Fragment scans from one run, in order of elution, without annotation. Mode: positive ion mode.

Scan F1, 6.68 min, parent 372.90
#m/z | height
372.89 | 60
356.89 | 48
355.88 | 48
354.92 | 48
354.89 | 100
352.92 | 41
348.99 | 47
344.41 | 42
333.87 | 41
331.98 | 62
326.47 | 41
325.05 | 41
311.61 | 52
297.90 | 44
297.00 | 44
291.41 | 55
266.11 | 45
248.45 | 45
153.06 | 46
130.06 | 48
124.97 | 41
47.71 | 42

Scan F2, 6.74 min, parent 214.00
#m/z | height
209.02 | 38
194.96 | 65
188.98 | 38
183.95 | 45
174.99 | 72
173.08 | 37
172.97 | 45
168.00 | 54
165.99 | 37
164.96 | 37
160.53 | 42
158.06 | 40
158.00 | 37
155.92 | 39
149.99 | 37
142.98 | 60
142.04 | 38
133.98 | 100
125.96 | 46
124.97 | 88
106.96 | 40
62.36 | 37

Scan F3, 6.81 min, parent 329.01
#m/z | height
329.02 | 100
327.13 | 29
319.06 | 36
318.42 | 37
300.91 | 33
294.92 | 37
290.92 | 33
289.54 | 41
285.28 | 31
276.91 | 30
272.02 | 35
264.89 | 29
263.43 | 39
252.81 | 36
245.65 | 31
241.96 | 33
238.45 | 29
186.94 | 31
166.98 | 34
130.05 | 31
95.23 | 31
69.54 | 34

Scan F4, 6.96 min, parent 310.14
#m/z | height
310.14 | 90
295.55 | 41
294.94 | 38
294.92 | 58
293.13 | 39
286.11 | 39
276.91 | 100
271.97 | 45
263.04 | 39
262.68 | 39
262.14 | 39
230.13 | 42
214.00 | 51
186.00 | 39
147.08 | 71
147.04 | 38
137.09 | 37
136.07 | 74
127.37 | 60
120.99 | 36
99.53 | 36
76.00 | 39

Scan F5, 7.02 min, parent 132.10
#m/z | height
132.11 | 60
124.98 | 53
123.09 | 47
123.02 | 48
120.94 | 48
116.93 | 45
116.47 | 42
115.97 | 100
114.95 | 50
109.38 | 46
106.96 | 47
106.07 | 38
101.06 | 38
97.96 | 98
96.52 | 40
88.96 | 91
86.10 | 42
85.29 | 44
76.98 | 41
72.25 | 38
68.07 | 57
52.64 | 41

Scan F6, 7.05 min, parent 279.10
#m/z | height
279.10 | 100
277.07 | 44
270.94 | 43
261.00 | 44
257.94 | 65
245.89 | 49
239.91 | 53
215.91 | 44
200.03 | 52
196.49 | 45
189.09 | 42
180.95 | 54
164.93 | 60
154.94 | 42
149.03 | 45
132.05 | 44
128.41 | 48
117.06 | 44
108.83 | 49
91.21 | 44
54.44 | 42
52.47 | 47

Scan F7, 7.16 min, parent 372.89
#m/z | height
372.89 | 36
355.90 | 22
354.89 | 100
336.88 | 29
325.87 | 15
324.95 | 18
323.08 | 17
320.89 | 15
291.39 | 16
288.98 | 21
283.07 | 17
278.99 | 16
275.97 | 15
275.04 | 16
253.10 | 17
245.07 | 15
236.96 | 22
221.04 | 20
220.50 | 17
154.36 | 18
132.10 | 15
126.09 | 20

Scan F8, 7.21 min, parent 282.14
#m/z | height
282.14 | 64
276.41 | 48
269.91 | 50
257.03 | 46
250.55 | 43
246.43 | 48
244.92 | 44
240.94 | 54
234.48 | 48
233.62 | 53
216.95 | 46
206.13 | 56
191.53 | 53
188.04 | 42
187.02 | 43
187.00 | 57
153.04 | 100
150.91 | 44
148.06 | 49
146.96 | 46
142.62 | 52
137.02 | 56

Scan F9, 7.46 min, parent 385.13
#m/z | height
385.12 | 73
378.95 | 51
364.91 | 52
363.95 | 46
351.98 | 50
350.97 | 56
347.90 | 53
341.24 | 51
332.96 | 53
331.97 | 46
328.85 | 51
295.91 | 53
288.95 | 46
271.00 | 51
264.06 | 51
250.06 | 100
231.08 | 52
217.54 | 48
187.38 | 50
157.90 | 56
149.41 | 51
136.06 | 76

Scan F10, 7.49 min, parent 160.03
#m/z | height
160.03 | 47
158.09 | 45
142.96 | 44
135.02 | 50
134.99 | 55
134.52 | 49
133.98 | 43
132.52 | 48
132.02 | 100
126.97 | 50
125.52 | 54
125.47 | 43
123.01 | 57
120.08 | 90
118.07 | 47
116.98 | 64
116.06 | 46
114.01 | 46
113.99 | 43
108.96 | 46
106.99 | 95
98.47 | 47

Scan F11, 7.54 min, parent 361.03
#m/z | height
361.03 | 100
344.03 | 34
333.05 | 36
315.03 | 38
306.51 | 34
289.95 | 40
270.14 | 40
265.96 | 45
243.01 | 44
242.79 | 50
227.01 | 43
226.97 | 35
201.01 | 43
192.98 | 35
182.07 | 35
182.05 | 39
158.42 | 41
152.06 | 63
147.98 | 39
146.75 | 43
138.14 | 35
137.38 | 42

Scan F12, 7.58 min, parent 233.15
#m/z | height
233.15 | 74
218.96 | 49
218.01 | 50
216.94 | 100
215.01 | 44
211.12 | 54
208.92 | 55
200.53 | 48
199.02 | 55
193.00 | 46
188.96 | 54
187.14 | 53
182.03 | 46
181.14 | 44
155.52 | 46
155.03 | 46
154.98 | 44
135.03 | 44
97.79 | 46
95.70 | 44
84.18 | 46
81.84 | 50

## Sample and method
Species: Mus musculus
MS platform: maXis
Material: intestine
Title: Autism MIA mouse model 20140808
MassIVE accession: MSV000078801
